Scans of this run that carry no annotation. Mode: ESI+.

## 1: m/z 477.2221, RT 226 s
447.247 39
298.158 166
297.156 942
280.149 218
279.144 999
267.163 67
265.148 80
262.135 34
261.134 185
252.116 47
251.148 32
251.112 161
250.106 43
247.088 50
238.104 88
237.095 422
233.085 73
225.095 104
224.084 46
223.081 292
213.095 112
212.084 49
211.080 211
199.080 165
197.064 39
151.042 61
99.084 58
85.031 39

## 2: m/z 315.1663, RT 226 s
280.148 26
279.144 90
253.131 40
251.110 26
238.101 32
237.097 156
225.097 120
223.080 80
219.084 39
215.027 25
213.095 43
212.084 41
211.081 388
200.084 29
199.080 189
197.065 27
195.085 43
151.042 41
150.066 88
149.063 999
133.105 29
133.068 101
132.059 67
131.052 65
107.051 57
105.036 356
103.057 34
95.052 27

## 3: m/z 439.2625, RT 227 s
437.262 137
437.225 44
437.165 15
436.247 12
334.108 15
319.112 14
301.101 22
283.033 33
265.021 12
260.124 13
248.095 11
247.090 49
234.087 30
233.083 999
233.011 12
231.104 103
229.083 15
212.989 13
181.054 20
177.117 28
167.076 12
159.120 14
149.063 15
133.089 89
124.085 12
105.037 35
89.061 64
73.032 12

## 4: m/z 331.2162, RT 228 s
331.216 936
329.200 66
285.073 22
271.114 17
267.098 17
260.158 16
259.111 18
253.103 22
230.104 17
230.074 19
227.122 15
215.030 38
197.014 26
191.071 15
159.081 15
153.094 17
150.066 99
149.063 999
143.091 20
136.078 19
123.047 37
107.051 44
106.040 16
105.036 229
101.061 17
97.067 15
95.088 15
95.053 26

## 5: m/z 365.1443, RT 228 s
365.144 999
363.224 130
363.182 173
363.144 90
350.212 196
349.207 355
347.189 127
318.211 344
309.175 148
300.204 175
293.141 156
291.159 144
285.072 279
267.063 133
261.111 111
252.136 98
251.132 976
249.116 151
247.094 103
233.125 125
221.118 88
215.026 208
197.020 90
159.121 116
151.043 118
149.065 200
135.083 120
105.036 163

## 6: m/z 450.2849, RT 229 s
447.250 63
447.200 44
433.228 66
311.206 57
275.086 44
257.073 41
251.167 82
233.084 87
215.031 52
179.007 51
177.116 219
175.099 47
155.106 62
149.064 95
146.099 64
134.094 66
133.089 743
131.072 57
124.084 164
123.080 46
113.061 77
105.036 66
102.070 193
90.065 59
89.062 999
87.046 77
80.057 185
73.031 271

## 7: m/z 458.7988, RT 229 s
457.246 65
457.155 36
301.105 54
252.171 124
251.166 999
249.152 77
247.138 70
247.063 148
234.087 37
233.084 430
232.078 45
221.143 57
215.027 43
177.115 259
166.091 40
155.102 36
144.081 38
134.093 96
133.089 882
131.073 42
124.084 115
111.077 34
105.036 49
102.070 179
89.062 660
87.046 123
80.057 84
73.031 65

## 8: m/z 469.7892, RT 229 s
467.250 196
447.244 164
371.263 138
369.251 109
355.269 189
353.255 251
341.252 122
335.242 112
321.129 139
285.069 117
277.102 190
263.132 162
261.112 180
251.089 133
240.119 153
233.082 309
221.144 114
218.103 164
207.059 159
196.091 138
177.116 600
166.095 114
157.105 103
144.080 226
133.089 999
124.084 99
102.070 109
89.061 845

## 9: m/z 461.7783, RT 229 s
285.065 31
279.097 29
263.085 29
252.172 140
251.168 999
249.150 82
234.089 40
233.084 275
221.141 50
215.030 27
199.146 28
178.119 32
177.116 216
175.073 29
167.107 40
155.103 32
149.064 31
144.080 58
134.091 34
133.089 533
107.074 30
105.036 37
102.070 101
90.065 46
89.062 456
87.047 82
80.057 44
73.032 46

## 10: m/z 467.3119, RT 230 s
465.258 418
465.221 183
447.242 254
371.265 123
355.272 175
353.257 240
351.238 87
283.180 161
277.105 218
251.168 135
251.085 190
247.173 97
240.120 140
233.081 171
221.144 101
205.095 91
196.095 94
188.109 88
177.115 441
159.116 126
149.064 135
147.117 88
145.105 100
144.080 240
133.088 999
131.087 135
89.062 759
87.045 86

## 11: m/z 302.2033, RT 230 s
265.146 42
256.197 208
247.136 35
223.142 30
215.028 43
210.189 41
205.127 60
197.016 52
188.096 119
160.102 54
158.121 78
150.989 29
145.106 46
143.091 48
142.091 447
137.100 36
135.084 36
133.034 72
132.032 999
124.078 58
112.115 177
105.036 58
104.036 51
101.060 51
99.083 56
99.046 47
96.082 84
86.026 333

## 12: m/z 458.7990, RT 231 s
457.211 36
306.179 41
305.110 32
293.053 32
285.072 62
267.062 36
251.166 117
251.132 59
250.150 52
249.152 340
234.086 63
233.083 999
231.063 44
209.075 52
179.006 52
168.075 36
149.063 87
139.077 50
133.088 88
105.038 39
102.073 37
89.063 61

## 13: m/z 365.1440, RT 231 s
365.144 741
363.221 148
363.188 168
349.208 365
347.188 115
293.141 188
291.164 134
285.070 202
267.055 154
265.145 129
252.133 135
251.131 902
234.129 262
233.121 180
215.027 999
207.104 101
197.018 711
195.098 107
179.004 382
167.075 181
167.026 128
153.093 109
149.102 118
149.060 169
137.065 131
136.050 124
107.087 103
105.034 301

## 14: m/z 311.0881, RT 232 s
311.088 170
246.112 13
245.109 109
236.039 12
230.085 43
218.028 76
173.062 77
158.012 16
157.083 67
157.018 27
156.081 999
156.015 400
155.072 82
154.065 116
141.057 42
127.053 39
126.068 14
125.061 28
124.053 11
120.059 15
110.062 34
109.050 26
108.047 379
93.057 22
92.052 222

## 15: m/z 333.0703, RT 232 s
333.070 109
331.214 44
331.154 20
285.073 23
267.060 21
251.085 22
235.099 15
225.090 17
221.095 15
215.028 155
209.121 14
209.074 19
197.017 79
196.104 20
191.066 15
181.053 45
179.007 40
176.078 46
162.092 15
160.998 16
159.121 14
151.072 15
150.067 157
149.063 999
145.107 22
130.068 87
125.100 24
105.036 366

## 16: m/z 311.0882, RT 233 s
311.088 148
246.112 11
245.109 98
236.038 12
230.085 38
218.029 63
173.063 69
158.011 15
157.083 58
157.018 24
156.081 999
156.015 380
155.073 75
154.065 111
149.064 18
141.056 36
127.053 39
126.068 14
125.061 35
120.058 17
110.062 35
109.050 25
108.047 376
105.036 16
93.058 20
92.052 220
65.041 10

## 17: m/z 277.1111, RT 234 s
277.111 591
233.178 122
232.175 999
225.095 24
215.167 58
214.164 325
211.077 33
204.181 34
158.102 21
157.093 25
156.086 45
145.093 46
144.085 72
133.090 21
132.083 55
130.068 153
129.074 24
121.086 45
120.083 309
119.076 265
118.068 80
117.073 22
107.055 21
105.072 59
105.036 32
103.057 98
95.088 26
91.055 39

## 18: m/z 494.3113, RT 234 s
491.271 126
303.040 93
301.062 45
285.070 152
277.111 76
267.060 103
233.083 156
222.147 46
215.028 152
197.017 56
181.054 86
177.116 355
175.101 57
155.103 49
146.098 120
139.075 47
133.089 999
124.083 345
123.046 68
111.077 59
107.073 95
105.038 61
102.068 186
90.068 69
89.062 887
87.046 177
80.055 162
73.031 116

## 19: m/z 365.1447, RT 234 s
365.146 999
363.185 309
349.207 293
347.191 141
309.179 125
307.203 129
285.069 243
267.060 336
265.148 112
251.132 662
215.028 688
197.019 440
196.991 121
179.004 210
167.076 344
165.091 111
160.993 345
149.062 201
133.106 139
127.080 105
105.035 334

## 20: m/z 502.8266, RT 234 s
501.270 140
500.783 53
500.283 75
313.065 86
295.053 56
293.139 48
291.135 45
285.073 88
277.112 154
267.065 57
233.083 128
221.144 44
215.025 61
177.116 450
175.102 58
166.095 57
155.105 55
146.097 61
144.080 249
137.064 40
134.094 65
133.089 999
124.083 193
102.070 177
90.065 73
89.062 723
87.047 90
80.056 56

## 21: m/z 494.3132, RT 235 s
491.271 77
356.135 111
355.131 255
337.158 105
336.658 300
336.156 999
335.132 151
285.072 164
267.062 112
233.084 186
225.050 225
223.069 81
215.029 88
197.019 86
196.080 877
187.076 319
178.069 929
177.116 83
169.064 148
146.096 78
133.089 399
124.084 72
107.051 408
105.036 158
102.070 91
89.062 414
80.056 74
73.031 83

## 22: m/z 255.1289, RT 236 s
229.048 46
179.076 99
169.091 75
151.080 138
150.064 135
149.064 999
121.031 165
119.089 49
106.041 54
105.036 836
95.087 81
91.057 55

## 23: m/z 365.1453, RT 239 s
365.148 572
363.225 999
363.187 325
363.142 58
349.207 151
348.198 61
317.100 86
299.085 58
285.074 61
281.077 148
277.105 131
273.108 82
259.094 129
247.090 83
215.028 81
196.997 103
174.058 62
167.076 76
163.116 77
163.079 62
149.100 95
149.065 147
149.028 59
139.077 63
135.085 65
123.083 68
107.053 84
105.036 99

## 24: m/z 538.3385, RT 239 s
536.302 48
535.300 140
519.312 46
484.260 59
442.243 71
338.117 56
337.116 97
331.160 51
326.137 86
325.171 59
325.133 226
279.160 47
267.066 46
233.084 94
177.117 294
155.105 109
148.007 107
146.099 126
134.092 56
133.090 999
131.073 51
124.086 246
102.070 294
90.064 60
89.062 767
87.047 87
80.057 175
73.032 84

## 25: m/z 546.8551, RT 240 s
545.292 29
545.212 11
544.812 15
544.307 19
515.285 16
339.119 31
338.117 193
337.204 12
337.113 999
335.245 16
335.193 46
321.180 18
263.134 17
234.089 16
233.083 174
199.126 12
177.119 54
165.060 15
163.043 69
144.081 20
134.092 11
133.089 122
131.073 18
124.084 24
103.043 11
102.070 20
89.063 103
87.048 29

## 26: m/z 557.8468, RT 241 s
556.257 69
555.264 65
385.204 66
349.207 73
349.172 137
347.195 60
337.113 75
277.101 66
247.091 86
233.083 59
221.147 87
177.117 362
166.093 50
155.105 131
149.065 96
146.096 126
144.081 99
133.089 999
131.074 68
127.077 53
124.084 225
111.076 75
102.071 265
90.065 63
89.062 801
87.047 58
80.057 59
73.032 64

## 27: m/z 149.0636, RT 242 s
149.064 151
106.039 96
105.039 999
103.056 29
96.053 37
95.052 336
78.043 19
77.041 253

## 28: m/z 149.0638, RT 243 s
149.064 164
106.041 77
105.038 999
105.007 25
96.056 52
95.052 318
91.058 20
81.036 21
78.044 31
77.041 269

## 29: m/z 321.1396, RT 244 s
321.139 999
319.163 91
217.079 37
170.088 30
151.126 40
139.113 43
131.089 43
123.044 72
109.066 31
107.088 33
107.051 48
105.037 40

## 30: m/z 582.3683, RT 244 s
580.360 48
579.364 72
579.325 51
558.030 75
487.179 143
373.173 53
337.114 211
317.127 52
267.212 51
267.165 172
267.125 55
265.150 55
263.133 50
177.116 314
163.040 93
155.105 104
146.097 113
137.063 47
134.092 86
133.089 999
124.084 171
117.093 60
107.049 50
102.071 269
89.062 624
87.046 97
80.056 152
73.031 106

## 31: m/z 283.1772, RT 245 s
215.029 39
211.081 79
203.071 25
197.017 36
189.135 27
159.121 27
149.063 46
147.085 111
145.105 28
139.072 26
137.063 25
133.068 66
125.099 24
123.085 29
121.067 43
119.093 29
109.067 52
108.055 102
107.052 999
105.073 53
105.046 47
101.060 24
97.069 25
95.088 31
95.051 74
91.055 34
83.051 24

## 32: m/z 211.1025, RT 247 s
165.074 10
150.069 32
149.064 452
107.051 12
106.040 65
105.037 999
95.052 102
79.055 13
77.041 69

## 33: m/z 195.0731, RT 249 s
172.052 81
165.073 50
165.043 58
163.047 79
161.041 330
154.081 67
152.036 999
151.027 67
143.031 191
138.039 48
135.047 192
107.052 563
105.047 53
95.052 56

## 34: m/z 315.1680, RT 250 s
278.133 35
277.131 162
262.106 72
259.119 124
253.131 43
253.094 82
249.133 36
249.098 134
238.102 38
237.098 236
231.123 73
219.086 85
212.085 107
211.082 657
209.101 46
199.082 82
183.086 70
155.091 33
150.068 58
149.064 490
147.048 83
134.073 71
133.069 686
121.068 32
108.055 87
107.052 999
105.073 82
105.036 170

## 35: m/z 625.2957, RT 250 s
623.048 267
622.045 999
558.031 43
541.023 22
540.021 117
478.002 44
476.005 27
455.998 20
415.985 15
413.988 16
393.981 25
351.969 11
331.963 14
296.145 10
295.141 44
278.133 17
277.130 90
253.094 24
237.098 19
211.081 18
133.068 22
107.052 19

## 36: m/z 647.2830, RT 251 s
489.209 52
488.202 31
353.148 103
342.139 93
341.130 72
338.156 92
338.120 127
337.208 69
337.150 485
337.114 999
336.139 131
335.189 72
335.135 674
334.137 62
333.177 38
333.132 127
332.127 189
315.166 37
304.106 55
303.106 104
297.156 72
274.083 67
255.111 31
149.064 85
133.091 103
133.069 41
107.052 90
89.063 54

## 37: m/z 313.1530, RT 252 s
277.127 29
262.108 26
259.119 32
253.097 19
249.099 23
237.098 49
231.125 15
225.099 37
212.084 22
211.081 122
209.123 14
191.111 20
183.085 13
181.070 17
163.119 17
159.085 18
150.068 64
149.064 999
147.048 25
145.104 13
133.068 47
127.116 15
125.064 22
121.031 20
107.052 130
106.039 19
105.071 18
105.037 388

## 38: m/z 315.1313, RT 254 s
247.083 11
211.081 23
199.078 11
171.122 10
161.101 12
159.086 32
150.068 75
149.064 999
145.105 11
135.083 11
134.074 10
133.069 39
131.087 10
125.065 12
123.047 13
121.032 76
108.056 10
107.052 126
106.040 20
105.036 310
95.052 16

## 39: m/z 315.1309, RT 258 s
281.233 13
253.122 10
237.097 21
223.079 14
211.080 41
209.120 15
199.080 16
173.136 10
163.116 12
161.138 21
159.119 13
150.067 105
149.064 999
147.122 12
145.106 19
133.105 15
131.088 21
125.062 21
123.084 15
121.067 13
119.090 13
107.051 21
106.039 41
105.073 13
105.036 334
95.050 11

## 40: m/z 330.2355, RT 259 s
299.098 39
295.197 30
277.186 20
210.126 28
209.122 225
197.123 19
191.111 56
181.129 28
176.121 30
173.102 26
163.115 38
155.111 38
150.067 85
149.099 23
149.064 999
145.107 29
135.119 29
135.084 23
133.101 26
131.087 33
127.114 60
125.063 107
123.084 26
121.104 20
105.037 271
99.082 18
97.066 24
95.088 43

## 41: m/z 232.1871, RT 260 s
232.187 744
215.162 32
205.174 20
189.151 13
188.147 60
164.149 12
162.106 152
162.080 11
158.089 10
151.135 53
150.132 566
139.135 34
138.132 339
132.085 20
118.067 18
108.084 21
105.042 14
96.066 54
95.063 999
94.068 149
93.060 52
82.054 15
81.047 11
80.052 27
68.052 69

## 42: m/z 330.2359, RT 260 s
325.079 29
314.230 27
295.199 96
277.187 61
211.083 32
210.129 57
209.123 557
197.123 31
191.112 112
183.142 27
181.127 99
179.111 43
176.119 29
173.100 51
163.117 59
155.111 52
151.118 31
150.067 44
149.100 38
149.064 999
145.106 31
135.120 80
127.115 122
125.063 258
107.090 30
106.039 34
105.036 246
95.089 30

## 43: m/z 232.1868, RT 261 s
232.187 632
215.029 16
205.173 19
197.017 21
189.150 16
188.148 75
185.052 12
163.105 16
162.107 124
153.022 12
151.135 64
150.132 550
139.135 27
138.132 243
135.090 12
134.084 14
132.083 12
118.066 15
108.084 21
105.046 17
96.066 58
95.063 999
94.068 131
93.059 44
83.063 28
80.052 39
68.051 66

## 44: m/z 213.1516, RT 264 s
150.066 59
149.064 473
147.121 16
137.098 18
135.122 46
133.104 36
119.087 37
117.073 18
107.090 44
106.040 85
105.073 36
105.036 999
99.047 31
97.068 24
95.086 18
95.051 135
93.073 27
91.058 35
81.072 23
81.037 15
79.055 29
77.041 85
71.051 16

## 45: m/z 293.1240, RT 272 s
274.224 45
252.116 176
251.112 999
236.090 23
235.077 40
215.027 76
205.107 31
197.016 43
190.080 22
179.008 26
165.075 23
155.065 39
149.064 35
147.085 22
146.077 79
145.070 82
144.060 27
133.069 38
131.087 25
131.050 36
119.052 31
117.072 31
116.064 34
115.056 62
107.051 177
105.036 47
93.074 26
91.057 64

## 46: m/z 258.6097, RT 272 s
233.038 48
229.044 37
219.019 25
216.032 93
215.028 875
211.033 57
209.074 29
198.021 55
197.016 595
193.021 40
191.063 28
180.009 35
179.006 282
175.009 18
164.083 36
163.079 329
161.999 18
160.995 138
151.031 39
149.016 30
133.020 36
131.004 25
115.010 27
112.993 22
106.039 106
105.036 999
95.051 63
77.040 42

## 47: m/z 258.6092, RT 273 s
238.045 17
233.038 65
229.044 42
219.020 16
217.029 21
216.032 62
215.028 871
211.032 51
209.074 30
198.021 40
197.017 578
193.020 30
191.063 34
180.009 18
179.006 290
164.082 54
163.079 303
160.995 150
151.032 45
133.019 31
131.004 20
117.004 18
115.009 24
112.995 16
106.040 100
105.036 999
95.052 48
77.040 43

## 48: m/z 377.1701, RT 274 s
314.108 27
313.103 255
296.098 23
295.092 181
277.081 18
267.121 29
260.104 17
259.109 59
258.108 999
255.059 35
249.105 38
238.049 15
233.039 24
216.030 40
215.027 429
211.035 17
209.076 64
197.017 240
191.062 43
179.006 119
173.054 15
163.080 69
160.995 38
151.030 21
149.063 34
133.020 15
106.039 29
105.036 313

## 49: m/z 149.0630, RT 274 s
149.063 250
130.087 49
106.041 150
105.040 999
95.051 384
77.041 317

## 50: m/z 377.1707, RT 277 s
319.057 29
314.108 40
313.104 248
296.096 65
295.092 426
277.082 86
259.111 53
258.108 999
255.061 50
237.049 25
233.039 47
216.031 49
215.028 607
209.074 100
206.093 123
198.020 31
197.088 232
197.017 381
191.064 104
189.048 22
179.006 188
173.052 33
163.081 31
160.995 83
157.056 28
154.080 27
145.073 69
105.036 206

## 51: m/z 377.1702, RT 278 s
319.055 32
314.107 42
313.103 303
296.096 69
295.092 536
289.139 32
277.081 105
259.109 58
258.107 999
255.060 53
237.050 28
233.038 47
216.031 62
215.027 743
209.074 135
207.060 29
206.093 123
198.020 31
197.088 235
197.017 467
191.063 117
189.048 26
179.006 234
163.079 37
160.994 90
154.079 36
145.073 80
105.036 254

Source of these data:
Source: Homo sapiens
MS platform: maXis
Preparation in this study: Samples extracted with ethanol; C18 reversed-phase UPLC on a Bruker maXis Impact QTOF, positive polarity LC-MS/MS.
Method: C18 RP-UPLC maXis Impact positive mode
Material: feces
Clinical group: healthy late preterm infant
Keywords: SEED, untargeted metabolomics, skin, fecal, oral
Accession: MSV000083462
